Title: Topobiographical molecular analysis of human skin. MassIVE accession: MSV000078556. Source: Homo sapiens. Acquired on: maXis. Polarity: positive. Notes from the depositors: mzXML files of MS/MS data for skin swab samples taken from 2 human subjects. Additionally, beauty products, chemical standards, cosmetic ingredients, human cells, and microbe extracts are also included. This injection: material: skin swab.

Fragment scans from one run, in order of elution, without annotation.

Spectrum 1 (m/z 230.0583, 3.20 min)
strong (>30%): 105.0325 149.0582 211.0954
medium (5-30%): 106.0347 150.0623 197.0092 212.0968
weak (<5%): 160.9884 162.9869

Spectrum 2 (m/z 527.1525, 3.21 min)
strong (>30%): 181.0482
medium (5-30%): 125.0576 153.0543 154.0593 182.0510 185.0794 199.0575 325.0907 343.0988 344.1078
weak (<5%): 110.0344 123.0419 139.0361 140.0435 149.0584 283.0769

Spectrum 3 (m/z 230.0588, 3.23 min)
strong (>30%): 105.0322 149.0585 211.0949
medium (5-30%): 106.0350 150.0607 212.0997
weak (<5%): 151.0650 155.1108 179.0013 197.0055 213.1007 228.1661

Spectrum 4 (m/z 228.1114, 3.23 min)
strong (>30%): 149.0581
medium (5-30%): 105.0324 150.0618
weak (<5%): 211.0957 225.0557

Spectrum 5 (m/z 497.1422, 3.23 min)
strong (>30%): 151.0381 185.0792 313.0878
medium (5-30%): 153.0530 169.0490 233.0788 237.0860 275.0890 279.1293 280.1377 295.0813 297.1468 298.1475 303.0297 328.0917 338.1015 420.1347 459.1353

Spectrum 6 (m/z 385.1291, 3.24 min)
strong (>30%): 145.1058 149.0916 154.1343 181.0472 192.1097 211.0623 212.0773 217.0806 225.0825 229.0701 230.0672 233.0805 283.0935 301.1416 334.1223 367.1346 383.1912 383.2669

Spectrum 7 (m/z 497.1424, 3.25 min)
strong (>30%): 151.0376 185.0783
medium (5-30%): 125.0577 152.0398 153.0525 154.0569 169.0482 170.0502 227.0923 261.1053 275.0866 279.1382 293.1024 295.0766 297.1388 313.0871 314.0939 354.1133

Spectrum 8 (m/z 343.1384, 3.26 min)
strong (>30%): 105.0320 163.0737 297.1110
medium (5-30%): 106.0398 141.0913 164.0737 218.0747 219.0804 237.0850 298.1138
weak (<5%): 135.0804 173.1185 177.0832 181.0453 185.0767 189.0743 191.0866 193.0781

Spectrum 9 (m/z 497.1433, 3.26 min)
strong (>30%): 151.0370 185.0804
medium (5-30%): 125.0565 139.0378 152.0398 154.0591 169.0469 211.0592 212.0714 253.0740 275.0853 295.0795 313.0915 314.0869 336.1349 337.1015 338.0988 495.2551

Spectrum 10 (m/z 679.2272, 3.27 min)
strong (>30%): 337.1027 365.1341
medium (5-30%): 338.1051 366.1367
weak (<5%): 105.0359 152.0973 164.0741 181.0465 192.0683 201.0767 229.1272 274.0973 311.1913 327.1811 367.1324 397.2510 572.8217 676.7641

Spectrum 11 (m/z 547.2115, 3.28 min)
strong (>30%): 337.1026 338.1053 339.1088
medium (5-30%): 115.9607 125.0535 179.0012 179.0650 209.1199 223.1746 233.0740 275.1145 289.1263 301.1381 311.1446 350.0731 350.1549 365.1326 501.1652

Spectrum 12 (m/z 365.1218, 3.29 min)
strong (>30%): 118.0510 142.9940 148.9386 163.0390 223.0950 223.1235 226.0499 229.0546 247.0813 273.1929 274.0283 277.1108 291.1968 311.1809 328.2288 335.0714 350.2256 363.1926

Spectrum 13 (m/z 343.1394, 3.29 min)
strong (>30%): 105.0320 163.0735
medium (5-30%): 164.0767 181.0465 281.1151 291.1017 309.1107 327.1261 341.1913
weak (<5%): 107.0420 173.0506 253.1103 275.1880 290.0940 307.1956 308.2000 313.9683 340.1455

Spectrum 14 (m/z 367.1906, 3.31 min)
strong (>30%): 365.1346
weak (<5%): 243.0965 293.1413 309.1665 365.1950

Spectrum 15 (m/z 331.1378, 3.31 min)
strong (>30%): 149.0586
medium (5-30%): 105.0315 137.0582 150.0623 151.0737 271.0940 279.1899 287.1265
weak (<5%): 95.0428 113.0589 141.1622 146.0413 154.0751 279.1368 288.1221 293.1702 311.1830 329.1333

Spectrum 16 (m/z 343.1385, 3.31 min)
strong (>30%): 105.0324 163.0735
medium (5-30%): 149.0552 164.0767 187.0701 199.0746 281.1216 291.0930 313.1129 327.1185 341.1859
weak (<5%): 111.0826 128.0573 143.1082 183.1345 190.0732 271.1562 313.1516

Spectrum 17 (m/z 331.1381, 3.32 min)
strong (>30%): 149.0584
medium (5-30%): 105.0330 150.0621 151.0737 165.0662 189.0892 255.1002 287.1216
weak (<5%): 137.0424 147.1100 163.0746 167.0829 219.1330 241.1904 260.9577 277.1723 285.1112 299.1268

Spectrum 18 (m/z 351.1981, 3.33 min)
strong (>30%): 104.0481 105.0332 137.0564 138.0894 147.0498 151.0938 209.0683 217.0777 251.1185 253.0599 253.0852 257.2423 267.0534 309.0838 315.1815 317.0939 349.1039 349.1595

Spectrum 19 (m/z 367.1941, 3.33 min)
strong (>30%): 365.1342
medium (5-30%): 251.1235 309.1642 365.1898

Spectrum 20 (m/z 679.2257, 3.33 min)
strong (>30%): 337.1015 365.1348
medium (5-30%): 133.0639 149.0576 159.1155 177.0648 192.0381 198.0800 265.1043 286.0920 304.6711 332.1339 337.1581 337.1967 338.1049 365.1840 366.1356 677.3561

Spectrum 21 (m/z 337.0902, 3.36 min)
strong (>30%): 142.1229 143.0678 155.0416 189.0686 219.0412 239.1077 335.1780
medium (5-30%): 91.0559 99.0775 105.0363 106.0430 111.0826 139.1123 165.1253 173.0455 187.1164 243.1334 257.2455

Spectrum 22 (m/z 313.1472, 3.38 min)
strong (>30%): 149.0586
medium (5-30%): 105.0322 131.0488 150.0612 177.0896 211.0751 279.1363 311.2138
weak (<5%): 163.1143 173.0559 209.0648 225.0910 237.0890 241.0864 271.2587 276.1982 295.1889 311.1807

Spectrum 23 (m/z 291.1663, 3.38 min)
strong (>30%): 201.1111 273.1673
medium (5-30%): 101.0576 111.0430 129.0528 183.1011 184.1044 202.1128 203.1169 274.1696
weak (<5%): 130.0547 135.0805 143.0915 160.0850 165.1197 204.0820 206.0779 289.1042

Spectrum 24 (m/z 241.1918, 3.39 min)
strong (>30%): 91.0597 95.0859 99.0458 105.0317 107.0835 117.0905 123.1136 163.0728 174.0722 194.0961 201.1106 207.0551 209.1594 215.1487 218.1080 223.0926 231.1269 239.0843

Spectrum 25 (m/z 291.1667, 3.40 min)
strong (>30%): 201.1101
medium (5-30%): 101.0589 111.0422 129.0530 183.1002 202.1139 273.1677 274.1718

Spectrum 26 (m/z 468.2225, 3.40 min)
strong (>30%): 217.1053 433.2050
medium (5-30%): 101.0569 111.0415 155.0685 173.0782 218.1049 235.1157 261.1310 323.1700 324.1745 345.1521 346.1568 389.1767 434.2094 451.2134
weak (<5%): 113.0574 327.1363

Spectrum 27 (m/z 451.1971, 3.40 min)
strong (>30%): 217.1050 433.2047
medium (5-30%): 111.0417 127.0740 155.0690 173.0804 174.0826 199.0956 218.1080 235.1146 261.1340 323.1684 345.1506 389.1797 434.2094
weak (<5%): 129.0537 327.1465 435.2108

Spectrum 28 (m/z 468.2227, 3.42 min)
strong (>30%): 155.0683 173.0797 217.1060 235.1151 433.2058
medium (5-30%): 111.0428 127.0731 156.0755 218.1083 261.1302 323.1714 327.1461 345.1506 346.1528 389.1773 434.2072 451.2128 452.2236

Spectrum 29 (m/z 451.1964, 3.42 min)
strong (>30%): 173.0791 217.1057 433.2050
medium (5-30%): 111.0409 127.0716 155.0683 174.0827 218.1073 219.1144 249.1469 261.1302 318.0753 323.1689 327.1422 345.1503 389.1775 434.2054
weak (<5%): 390.1820

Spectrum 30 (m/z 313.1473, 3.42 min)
strong (>30%): 105.0320 149.0576
medium (5-30%): 107.0485 135.0735 150.0634 155.0787 177.0842 195.0557 211.0736 213.0948 253.0837 254.0878 268.1201 271.2610 283.1537 293.1202 297.1169 297.1631

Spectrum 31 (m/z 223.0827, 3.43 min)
strong (>30%): 105.0319 106.0409 109.1050 127.0746 141.0489 141.9592 147.1390 148.0496 149.0965 178.0901 183.0271 187.0701 188.0204 198.0129 201.0826 204.0976 205.0423 213.0397

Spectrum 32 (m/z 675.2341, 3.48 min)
strong (>30%): 337.1039 365.1348
medium (5-30%): 105.0320 163.0730 209.0999 263.1075 271.1431 291.8305 313.0972 323.1159 335.1859 338.0968 341.2061 343.1479 366.1389 415.1211 590.8726 629.1876

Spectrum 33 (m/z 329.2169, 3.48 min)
strong (>30%): 105.0325 149.0590
medium (5-30%): 109.0967 117.0724 137.0284 163.0746 177.0515 191.0997 191.1398 209.1143 225.1094 227.1198 275.2122 293.2120 297.2124 309.0453 312.1181 312.2340

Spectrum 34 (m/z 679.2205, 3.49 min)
strong (>30%): 337.1037 365.1339 366.1358
medium (5-30%): 335.1800 338.1067 339.1118 365.1921 368.1507 459.5188
weak (<5%): 207.9888 307.1852 337.1528 340.1896 398.4886 456.2727 608.0162 630.5815 644.8046

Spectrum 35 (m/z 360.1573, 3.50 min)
strong (>30%): 105.0321 163.0738
medium (5-30%): 164.0784
weak (<5%): 116.0507 156.0880 182.0652 191.0805 242.1207 291.1923 315.1730 321.1133

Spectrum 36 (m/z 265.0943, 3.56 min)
strong (>30%): 115.0521 173.0584 190.0604 205.0845 217.0816
medium (5-30%): 102.0428 123.0629 145.0621 146.0664 155.0605 157.0657 159.0779 187.0744 203.0681 206.0857 207.1324 223.0936 235.0935

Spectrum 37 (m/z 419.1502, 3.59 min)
strong (>30%): 167.0680 173.0578 190.0594 205.0843 217.0848 235.0954 265.1057 330.1059 383.1459
medium (5-30%): 115.0511 145.0624 159.0754 183.0646 219.0761 223.0945 307.0961 368.1310 401.1571

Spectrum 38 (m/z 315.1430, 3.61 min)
strong (>30%): 107.0478 149.0579
medium (5-30%): 105.0324 105.0718 133.0635 134.0657 150.0598 165.0670 177.0886 211.0728 212.0696 216.0838 237.0883 244.0879 253.0849 263.1075 277.1213 295.1302

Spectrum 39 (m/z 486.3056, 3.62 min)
strong (>30%): 103.0743 133.0902 147.0986 157.0882 173.1128 176.1243 205.1201 256.1753 261.1024 265.0914 267.1627 279.1535 285.0103 289.0556 341.1292 359.7968 379.2558 435.2736

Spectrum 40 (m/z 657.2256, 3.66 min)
strong (>30%): 181.0477 343.0992
medium (5-30%): 107.0478 149.0952 157.0606 182.0501 199.0599 207.0637 263.1559 283.0860 301.0968 325.0858 339.1051 344.1053 365.1375 390.0250 395.9170 413.1467

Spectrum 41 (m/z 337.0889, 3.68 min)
strong (>30%): 97.1006 107.0711 149.0479 150.0569 208.0892 241.0731 296.2043 304.0710 335.1444 335.1777
medium (5-30%): 97.0633 105.0319 166.0586 192.0629 196.1039 239.0769 265.1302 334.1951

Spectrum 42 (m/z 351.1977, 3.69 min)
strong (>30%): 125.0580 149.0567 159.9794 165.0712 171.0609 178.0476 193.0809 263.1017 275.1617 279.0803 298.1476 317.2142 323.6665 334.1588 335.1917 336.1825 349.1977 349.2368

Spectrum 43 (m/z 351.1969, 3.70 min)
strong (>30%): 105.0340 117.0660 123.0805 131.0762 161.1307 185.0769 195.0613 209.0626 229.1304 269.0358 277.1309 279.2067 288.0594 291.0568 302.0879 335.1700 349.1626 349.1996

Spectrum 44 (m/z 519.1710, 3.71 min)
strong (>30%): 101.9617 149.0965 167.9832 189.1069 219.1596 233.0778 242.0372 256.1084 257.1754 257.8134 275.0892 302.0982 303.6691 312.9301 321.1677 363.1268 496.5917 517.3099

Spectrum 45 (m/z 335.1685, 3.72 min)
strong (>30%): 105.0361 149.0596 150.0603 293.1771 313.6620
medium (5-30%): 97.0418 107.0423 128.0640 185.0849 189.1452 192.8683 201.0910 205.0745 219.0860 221.1478 282.2780 327.1022 333.1587

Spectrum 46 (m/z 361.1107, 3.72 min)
strong (>30%): 163.0733
medium (5-30%): 105.0320 164.0774
weak (<5%): 111.0428 135.0793 329.1004 333.1329 334.1318 359.0541 359.2050

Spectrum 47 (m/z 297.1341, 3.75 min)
strong (>30%): 211.0750 237.0876 257.2451 279.1359
medium (5-30%): 165.0676 177.0868 194.0674 199.0751 213.0922 219.0750 223.0751 225.0858 238.0974 245.1494 251.1374 261.1191 275.2566 280.1392

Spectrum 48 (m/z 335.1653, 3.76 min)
strong (>30%): 105.0344 106.0353 149.0574 150.0635 166.0817 217.1597 252.1119 329.0648
medium (5-30%): 102.0440 116.9992 120.0772 151.0571 153.0846 189.0713 212.0802 262.1860 263.0881 296.0605

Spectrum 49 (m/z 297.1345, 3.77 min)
strong (>30%): 177.0901 237.0883 257.2448 279.1363
medium (5-30%): 99.0774 149.1339 171.0805 194.0736 197.0563 199.0724 211.0722 213.0885 223.0719 225.0888 238.0925 261.1266 275.2580 280.1389

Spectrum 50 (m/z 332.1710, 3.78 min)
strong (>30%): 149.0582
medium (5-30%): 105.0305 106.0429 150.0613 197.1130 209.1143 295.1876
weak (<5%): 93.0722 107.0690 135.1151 148.8731 158.0714 196.9344 221.0502 227.1363 271.0383 279.1367 281.0699

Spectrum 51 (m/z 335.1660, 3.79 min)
strong (>30%): 105.0351 149.0589 150.0636
medium (5-30%): 105.0686 107.0855 121.0268 123.0771 135.0828 155.1035 159.0278 250.0692 258.1040 262.2279 291.0872 296.0846 305.1120 315.1956 317.2143

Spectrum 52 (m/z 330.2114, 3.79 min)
strong (>30%): 105.0326 149.0586 295.1893
medium (5-30%): 91.0578 123.0474 125.0959 126.0628 131.0466 135.0574 183.0969 191.1025 209.1136 210.1179 225.0797 279.1335 281.0767 296.1957 310.1193

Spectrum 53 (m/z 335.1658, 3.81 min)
strong (>30%): 93.0684 105.0686 106.0348 111.0763 150.0621 151.0962 165.0712 167.0733 197.1158 204.1104 236.0158 236.1227 261.0894 281.0933 295.0268 331.2178 333.1054 333.2013

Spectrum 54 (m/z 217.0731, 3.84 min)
strong (>30%): 105.0339 135.1167 152.0312 171.0245 173.0821
medium (5-30%): 113.0589 118.9384 125.0958 136.0179 140.0800 153.1142 178.9481 181.1184 199.0774 201.0797 201.1094 215.0191 215.1108

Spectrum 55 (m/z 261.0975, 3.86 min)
strong (>30%): 103.0514 113.0589 127.0760 149.0988 151.0717 154.9870 165.0814 182.9784 188.1620 198.0184 201.1614 217.0982 223.0826 227.1603 236.9972 244.2444 245.1273 247.1082

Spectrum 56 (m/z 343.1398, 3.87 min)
strong (>30%): 105.0327 163.0738
medium (5-30%): 106.0349 133.1029 164.0756 181.0793 199.1391 203.1203 221.1507 226.0500 233.0805 250.1522 263.2075 281.1766 307.2052 326.0674 326.2441
weak (<5%): 161.0574

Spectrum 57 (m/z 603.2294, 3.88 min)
strong (>30%): 365.1341
medium (5-30%): 191.0722 215.1399 261.1064 366.1362 367.1456
weak (<5%): 146.0677 151.0693 185.1443 251.0680 255.1483 310.1107 326.1930 366.1942 367.2069 420.1510 429.1725 505.2873

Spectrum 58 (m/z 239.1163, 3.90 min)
strong (>30%): 105.0324 163.0736
medium (5-30%): 106.0336 137.0936 164.0778 209.0654
weak (<5%): 133.1051 141.1220 175.0572 179.1034 191.0145 192.1427 196.1011 197.0907 201.0557 203.1429 221.1536 237.1498

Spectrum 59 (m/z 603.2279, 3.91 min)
strong (>30%): 365.1341
medium (5-30%): 125.0535 192.0805 243.1364 261.1071 355.1154 366.1347 387.1424 420.8848 462.0238 583.4919
weak (<5%): 181.0847 211.1287 238.1095 251.1499 298.6833 366.7156 482.1397

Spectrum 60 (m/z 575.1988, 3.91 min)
strong (>30%): 337.1013
medium (5-30%): 121.0990 202.1298 217.1655 257.0501 261.1094 262.1114 311.2230 320.1102 328.1133 335.1807 338.1016 339.1057 362.2141 365.1326 366.1385 498.1522 573.1456

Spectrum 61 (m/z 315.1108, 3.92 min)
strong (>30%): 149.0583 212.2012
medium (5-30%): 91.0521 105.0322 106.0347 150.0629 160.9943 177.0898 178.1033 185.1200 213.2064 246.1902 258.1646 263.1203 263.2365 275.1187 283.1035 313.2289

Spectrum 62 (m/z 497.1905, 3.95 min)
strong (>30%): 217.1070 219.0761 261.1073
medium (5-30%): 107.0690 121.0639 137.0610 155.0697 161.1280 239.1300 262.1091 281.1099 283.1158 337.1072 340.0795 391.1364 435.1756 481.2539 495.2810

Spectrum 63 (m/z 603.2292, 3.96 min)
strong (>30%): 365.1339
medium (5-30%): 261.1075 366.1382
weak (<5%): 262.1118 464.8660

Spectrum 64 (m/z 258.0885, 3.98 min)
strong (>30%): 105.0326 163.0738 239.1258
medium (5-30%): 164.0772 240.1301
weak (<5%): 106.0358

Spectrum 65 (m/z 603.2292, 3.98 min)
strong (>30%): 365.1354
medium (5-30%): 261.1076 366.1389 367.1403
weak (<5%): 104.0522 262.1082

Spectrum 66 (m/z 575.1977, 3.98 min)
strong (>30%): 261.1086 337.1021
medium (5-30%): 105.0299 262.1150 338.1068
weak (<5%): 105.0666 123.0431 132.9722 163.0747 167.0723 169.0827 215.0246 319.1436 338.1564 358.0737 389.7229 513.1874

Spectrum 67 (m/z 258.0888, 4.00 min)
strong (>30%): 105.0324 163.0737 239.1264
medium (5-30%): 106.0351 164.0779 240.1285

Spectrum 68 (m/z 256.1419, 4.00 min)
strong (>30%): 163.0737
medium (5-30%): 105.0322 106.0362 164.0771

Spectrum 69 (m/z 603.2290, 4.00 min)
strong (>30%): 365.1341
medium (5-30%): 163.0736 261.1068 262.1079 366.1365 601.2516
weak (<5%): 203.0863 367.2020 387.1388 600.2708

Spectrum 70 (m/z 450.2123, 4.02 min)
strong (>30%): 433.2057
medium (5-30%): 111.0424 155.0688 434.2087
weak (<5%): 113.0588 127.0743 435.2098

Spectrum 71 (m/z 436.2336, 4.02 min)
strong (>30%): 155.0687 433.2058 434.2089
medium (5-30%): 101.0578 111.0425 113.0597 127.0743 173.0818 231.1212 245.1364 261.1349 389.1782 401.2162
weak (<5%): 156.0733 217.1039 218.1069 227.1263 390.1810

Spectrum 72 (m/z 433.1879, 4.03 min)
strong (>30%): 111.0430 155.0689 389.1777
medium (5-30%): 101.0585 113.0583 127.0747 156.0725 173.0801 217.1064 261.1306 345.1510 390.1825
weak (<5%): 99.0422 129.0537 218.1066

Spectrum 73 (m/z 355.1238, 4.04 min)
strong (>30%): 236.0791
medium (5-30%): 141.0157 155.0688 163.0238 237.0748 273.0628 291.0696
weak (<5%): 111.0800 115.0398 133.1028 159.0678 189.0029 192.0573 214.0822 221.0354 250.1113 339.2185 347.0924

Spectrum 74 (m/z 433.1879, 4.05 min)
strong (>30%): 155.0690 173.0786 217.1060 389.1790
medium (5-30%): 99.0432 101.0570 111.0427 113.0577 127.0744 137.0598 156.0737 213.1128 218.1073 227.1238 261.1306 383.2082 401.2136 413.2156
